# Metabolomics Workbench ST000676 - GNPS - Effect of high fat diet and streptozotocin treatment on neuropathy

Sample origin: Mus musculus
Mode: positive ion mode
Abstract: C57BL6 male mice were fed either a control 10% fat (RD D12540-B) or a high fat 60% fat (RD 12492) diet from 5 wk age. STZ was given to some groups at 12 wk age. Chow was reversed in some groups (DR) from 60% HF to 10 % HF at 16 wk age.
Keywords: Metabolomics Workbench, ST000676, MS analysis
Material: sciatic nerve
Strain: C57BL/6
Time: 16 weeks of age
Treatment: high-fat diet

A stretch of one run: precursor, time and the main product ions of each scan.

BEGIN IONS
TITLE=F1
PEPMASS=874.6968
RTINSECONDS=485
184.073 79
689.642 999
816.647 865
END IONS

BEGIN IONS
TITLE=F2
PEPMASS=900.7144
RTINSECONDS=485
184.074 67
715.655 106
842.660 999
900.711 271
END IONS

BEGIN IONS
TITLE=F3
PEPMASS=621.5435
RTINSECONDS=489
245.222 35
262.253 127
263.255 135
264.269 46
265.272 78
266.279 53
267.268 25
281.266 33
283.290 22
337.272 295
339.290 250
340.289 65
341.303 387
529.503 26
573.574 23
585.582 65
602.591 23
603.534 999
603.593 659
604.526 61
621.551 776
END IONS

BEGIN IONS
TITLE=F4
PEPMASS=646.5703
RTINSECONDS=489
262.251 167
264.268 218
269.227 32
280.264 23
282.279 31
287.236 71
288.238 28
341.303 52
342.309 54
361.274 51
610.594 86
611.538 64
628.602 999
629.549 176
646.562 719
END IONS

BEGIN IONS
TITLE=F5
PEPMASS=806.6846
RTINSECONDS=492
184.072 34
264.269 60
282.270 7
417.328 5
626.593 7
626.623 34
628.646 7
644.637 16
665.617 8
748.599 8
748.625 16
748.657 7
750.551 13
771.636 11
789.648 5
806.683 999
END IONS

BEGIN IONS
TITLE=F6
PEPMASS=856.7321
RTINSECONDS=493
59.063 12
184.073 10
264.268 20
265.271 11
311.257 12
339.289 29
395.352 32
423.378 16
618.615 37
646.633 10
657.635 30
658.639 69
658.670 10
659.595 98
674.645 14
675.638 22
676.648 125
677.600 40
694.659 31
780.669 103
798.671 22
821.666 9
838.703 424
839.703 10
856.726 999
END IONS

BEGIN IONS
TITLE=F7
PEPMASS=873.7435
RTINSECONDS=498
184.073 199
630.610 40
635.644 23
648.628 69
687.628 65
688.628 738
797.696 90
810.680 249
815.697 999
828.695 104
838.703 76
856.711 49
END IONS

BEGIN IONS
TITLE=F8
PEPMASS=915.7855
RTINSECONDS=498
88.113 23
184.074 25
617.516 15
630.607 52
632.638 24
633.637 50
648.601 19
648.627 37
650.639 16
732.585 29
732.610 15
794.690 92
795.682 94
795.722 11
810.674 173
812.692 111
813.688 61
813.725 26
815.681 14
815.707 11
828.685 77
842.643 11
855.587 25
856.576 42
856.678 26
857.675 122
857.706 59
915.785 999
END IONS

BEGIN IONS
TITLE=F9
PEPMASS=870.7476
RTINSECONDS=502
59.063 36
184.073 31
264.268 35
614.621 37
632.632 155
650.639 28
794.685 357
812.696 108
867.966 15
870.743 999
END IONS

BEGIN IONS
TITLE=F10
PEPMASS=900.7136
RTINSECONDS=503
88.113 37
184.073 78
264.269 40
614.619 29
615.625 25
632.635 79
633.633 141
651.648 39
715.648 97
794.683 166
795.688 515
812.664 32
812.697 86
813.702 268
842.656 999
END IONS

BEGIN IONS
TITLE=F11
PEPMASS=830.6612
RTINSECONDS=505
184.073 156
284.295 13
384.382 14
632.631 29
650.643 309
668.654 654
795.687 37
812.686 20
813.699 43
830.670 999
END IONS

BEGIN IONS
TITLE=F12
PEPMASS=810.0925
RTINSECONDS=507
184.073 105
264.270 253
265.270 83
390.270 203
392.287 416
395.362 114
419.351 957
419.382 99
421.359 119
421.379 116
423.381 114
492.414 83
494.401 119
518.416 83
520.434 170
576.497 79
612.599 92
626.589 221
629.583 137
630.613 542
648.618 155
668.592 94
669.601 231
669.627 304
750.574 339
774.669 165
791.661 194
792.672 999
END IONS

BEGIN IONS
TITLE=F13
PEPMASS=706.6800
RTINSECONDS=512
184.072 65
263.237 64
407.316 673
409.327 999
435.345 705
519.442 37
573.484 770
601.515 715
671.560 23
689.563 150
704.334 29
706.677 53
END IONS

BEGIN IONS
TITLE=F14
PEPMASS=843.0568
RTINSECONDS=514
125.000 27
184.073 999
185.075 102
644.627 29
661.665 20
662.660 135
679.668 21
680.677 91
687.645 28
817.731 24
818.691 28
819.724 24
824.693 164
839.680 64
840.666 45
840.712 57
END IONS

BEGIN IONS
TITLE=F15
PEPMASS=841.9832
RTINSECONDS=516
184.073 999
658.636 35
660.665 51
661.665 392
678.671 92
679.674 651
782.627 133
817.707 47
823.705 79
837.670 40
838.682 37
839.690 41
END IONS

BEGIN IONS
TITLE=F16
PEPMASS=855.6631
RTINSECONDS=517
184.073 69
683.600 25
713.639 40
714.645 540
807.581 35
844.675 372
845.675 15
855.668 999
END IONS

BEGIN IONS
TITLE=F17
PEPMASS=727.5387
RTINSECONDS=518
155.008 19
308.293 213
308.324 13
309.295 118
309.327 20
339.285 14
340.288 32
389.269 53
390.279 8
586.528 63
727.529 999
END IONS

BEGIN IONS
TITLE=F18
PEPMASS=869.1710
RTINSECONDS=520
146.982 84
184.073 770
661.598 41
663.599 94
663.627 83
683.591 152
684.591 92
684.618 54
685.603 338
807.570 70
807.600 54
808.575 82
808.598 65
809.589 503
833.610 81
834.605 75
844.676 902
845.673 664
865.892 55
866.656 999
867.666 827
869.181 699
END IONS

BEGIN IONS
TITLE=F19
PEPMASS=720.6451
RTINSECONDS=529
263.237 43
421.330 806
423.346 714
601.517 999
605.549 66
703.587 155
END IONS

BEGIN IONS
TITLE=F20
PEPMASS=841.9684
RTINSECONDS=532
184.072 182
264.268 116
265.270 69
643.655 99
660.663 38
661.666 386
679.676 47
823.720 999
END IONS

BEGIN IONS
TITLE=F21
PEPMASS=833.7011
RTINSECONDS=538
184.072 79
601.518 20
602.526 52
690.645 206
691.649 213
692.653 999
END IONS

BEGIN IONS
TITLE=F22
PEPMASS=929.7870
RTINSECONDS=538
184.073 55
826.569 25
869.614 185
870.692 64
871.695 999
929.780 892
END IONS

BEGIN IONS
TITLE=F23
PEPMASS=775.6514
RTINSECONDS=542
59.062 112
184.071 418
185.075 33
339.283 194
339.306 45
340.289 187
385.269 80
386.282 48
550.493 114
576.522 126
633.586 82
634.594 309
660.590 326
660.638 156
758.573 67
775.663 999
END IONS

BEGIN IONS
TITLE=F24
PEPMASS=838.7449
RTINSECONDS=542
313.276 24
521.455 156
523.470 68
523.489 21
547.471 470
549.488 999
550.488 25
551.487 30
551.514 63
565.482 91
567.501 35
575.502 133
576.503 28
577.517 129
579.530 37
593.502 29
653.556 23
655.631 25
761.505 28
773.557 25
779.560 21
779.597 35
779.622 51
791.548 24
803.702 355
820.716 21
821.722 308
838.740 766
END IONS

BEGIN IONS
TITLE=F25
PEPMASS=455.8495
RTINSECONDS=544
125.001 25
321.212 999
407.328 172
END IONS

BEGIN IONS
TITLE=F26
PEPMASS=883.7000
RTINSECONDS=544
184.073 94
711.624 48
835.617 88
872.711 999
873.710 49
883.698 321
END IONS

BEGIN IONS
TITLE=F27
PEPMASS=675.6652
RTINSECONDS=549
360.350 160
640.627 999
658.639 22
675.659 137
END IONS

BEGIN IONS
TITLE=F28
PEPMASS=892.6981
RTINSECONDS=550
504.346 35
505.341 21
573.484 43
574.492 141
575.497 204
576.506 144
577.511 158
578.526 24
579.524 29
590.453 26
593.509 38
600.506 56
601.513 126
602.521 140
603.527 199
619.524 31
709.609 58
833.601 91
839.741 40
856.741 37
857.749 999
874.741 26
875.757 229
END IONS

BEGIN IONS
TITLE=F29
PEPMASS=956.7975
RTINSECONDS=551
184.073 60
872.709 22
873.713 218
898.725 999
956.790 805
END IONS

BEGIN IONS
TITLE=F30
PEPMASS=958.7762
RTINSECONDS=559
59.062 52
88.113 61
184.072 31
285.240 45
301.139 217
313.273 41
504.348 33
523.467 91
590.273 27
680.614 999
871.689 68
873.713 134
887.715 38
899.731 47
900.731 384
923.780 27
END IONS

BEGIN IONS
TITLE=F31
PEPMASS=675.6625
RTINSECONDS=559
360.352 159
640.627 999
658.636 30
675.666 113
END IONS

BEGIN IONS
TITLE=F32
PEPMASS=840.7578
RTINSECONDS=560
523.472 53
549.488 999
551.503 899
567.492 49
577.522 35
578.525 25
579.525 44
599.495 25
805.730 155
823.741 275
840.754 802
END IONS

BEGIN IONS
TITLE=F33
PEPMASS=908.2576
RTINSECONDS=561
59.064 21
281.052 22
341.006 22
355.057 14
355.075 43
356.075 26
357.072 53
402.969 15
429.086 70
431.094 51
575.490 12
597.484 16
608.533 16
615.490 15
725.639 21
738.631 15
845.736 13
849.618 32
861.621 16
862.640 28
872.768 45
890.819 13
894.673 26
894.708 73
894.745 13
895.672 34
895.707 103
908.257 999
END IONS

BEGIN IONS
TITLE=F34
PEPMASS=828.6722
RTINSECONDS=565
177.130 9
184.073 18
264.270 24
339.285 14
392.393 22
439.412 7
509.459 7
529.389 34
531.402 21
555.400 6
573.485 16
575.498 58
601.516 73
603.535 38
618.617 7
630.617 68
648.629 81
666.644 29
687.628 64
713.661 6
741.461 8
761.582 6
768.519 16
783.630 10
793.648 6
810.678 202
811.646 128
828.681 999
END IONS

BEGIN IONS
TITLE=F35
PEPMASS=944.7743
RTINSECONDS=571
184.072 45
491.370 20
501.395 18
599.503 54
601.514 58
603.533 23
627.533 82
629.547 60
781.630 20
799.670 20
886.724 795
909.789 330
927.794 55
944.787 999
END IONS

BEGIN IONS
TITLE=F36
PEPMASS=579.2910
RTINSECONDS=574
301.140 999
579.298 186
END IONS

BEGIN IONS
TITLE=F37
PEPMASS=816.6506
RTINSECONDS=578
184.073 127
263.237 41
311.257 21
517.426 149
519.440 999
521.456 172
543.438 52
545.456 900
547.472 100
549.483 34
571.472 143
573.487 800
575.503 247
599.503 344
601.519 121
781.666 51
799.682 395
814.102 28
END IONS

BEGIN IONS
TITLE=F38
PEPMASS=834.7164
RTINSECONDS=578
88.112 20
523.469 12
549.488 24
561.452 21
575.502 438
577.519 271
603.535 193
817.690 31
834.706 999
END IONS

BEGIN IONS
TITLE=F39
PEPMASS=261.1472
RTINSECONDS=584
98.976 999
98.985 125
99.980 125
107.072 65
139.997 371
142.041 224
159.029 238
160.016 159
160.039 477
END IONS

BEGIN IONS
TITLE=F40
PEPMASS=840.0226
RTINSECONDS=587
88.111 82
184.071 211
495.431 244
495.456 90
519.434 52
543.448 74
550.489 156
551.496 107
552.495 155
566.472 92
567.443 65
573.482 66
577.498 66
578.504 102
578.528 429
579.527 999
580.530 941
599.505 56
656.631 117
659.622 82
774.529 178
779.641 51
780.548 127
780.594 193
780.627 205
821.681 78
822.723 150
823.667 92
END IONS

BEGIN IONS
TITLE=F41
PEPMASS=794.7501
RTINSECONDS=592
263.237 33
264.238 36
493.423 171
494.428 427
495.434 586
496.443 622
497.446 580
519.439 256
520.443 751
521.448 999
522.459 827
523.461 872
547.471 204
548.474 719
549.477 946
550.488 268
551.493 341
575.501 164
576.505 598
577.509 883
578.519 78
579.525 112
603.531 27
604.535 103
605.540 223
759.675 24
777.685 129
792.176 56
END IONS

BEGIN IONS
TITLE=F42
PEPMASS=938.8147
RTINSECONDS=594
59.064 7
88.113 136
184.074 6
575.501 9
577.513 11
601.526 20
603.526 5
627.540 24
665.508 8
879.620 10
921.720 9
921.758 17
935.836 7
938.806 999
END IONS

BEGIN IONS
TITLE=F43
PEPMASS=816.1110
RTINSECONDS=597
86.098 21
124.999 30
184.074 999
185.076 27
635.651 39
653.652 23
728.540 23
797.697 42
799.654 22
END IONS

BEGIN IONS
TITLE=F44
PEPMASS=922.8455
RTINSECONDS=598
287.237 48
337.273 78
338.276 77
573.486 73
574.492 195
575.496 189
576.506 60
577.512 72
597.482 43
598.489 67
599.500 327
600.508 727
601.512 735
602.522 82
603.523 112
622.488 67
623.498 203
624.508 449
625.511 641
626.519 120
627.524 148
649.520 58
650.517 135
651.523 177
863.648 60
887.742 83
905.750 999
919.831 58
END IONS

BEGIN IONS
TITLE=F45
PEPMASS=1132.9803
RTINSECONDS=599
221.074 40
356.072 34
429.087 37
429.107 56
430.088 45
432.092 19
630.621 174
630.651 23
648.639 123
1056.888 29
1056.924 551
1072.875 29
1074.919 226
1074.952 102
1074.986 44
1132.984 999
END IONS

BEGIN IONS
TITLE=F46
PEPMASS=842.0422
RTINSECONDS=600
89.116 40
123.116 38
149.132 31
184.072 999
495.451 57
545.476 89
547.467 79
549.495 60
561.463 60
571.462 122
573.491 41
574.498 81
575.501 152
599.500 62
657.574 87
687.635 44
823.675 49
823.719 255
END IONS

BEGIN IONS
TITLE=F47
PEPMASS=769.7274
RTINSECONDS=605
467.411 35
468.411 37
495.440 491
496.443 999
523.469 351
524.475 760
551.502 159
552.505 429
580.536 35
END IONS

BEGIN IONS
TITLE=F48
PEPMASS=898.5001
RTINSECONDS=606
261.221 59
262.224 45
263.235 52
264.239 30
337.272 42
338.276 30
339.287 42
573.483 29
574.488 48
575.495 60
576.505 73
577.508 54
597.486 247
598.489 638
599.497 863
600.505 988
601.510 937
602.521 649
603.524 538
624.505 29
625.515 37
626.520 49
627.525 56
862.733 33
863.739 138
880.745 228
881.748 999
895.904 54
END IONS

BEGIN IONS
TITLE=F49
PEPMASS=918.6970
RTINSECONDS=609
88.113 961
89.116 181
116.144 101
573.479 48
603.535 49
619.534 48
901.738 27
918.695 999
END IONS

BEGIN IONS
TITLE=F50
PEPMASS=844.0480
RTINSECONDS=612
125.000 36
184.073 999
547.464 152
547.489 38
573.498 608
575.500 78
577.517 284
587.519 59
659.586 42
659.615 146
689.637 43
827.706 222
841.961 47
END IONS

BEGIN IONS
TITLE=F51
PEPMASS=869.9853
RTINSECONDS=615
184.068 999
184.078 552
523.482 493
524.483 670
547.462 288
573.491 732
574.501 369
575.492 786
575.513 443
597.472 226
597.498 511
598.488 151
599.493 791
599.513 377
601.496 377
685.615 967
782.578 172
852.677 270
852.707 270
853.737 270
867.879 272
END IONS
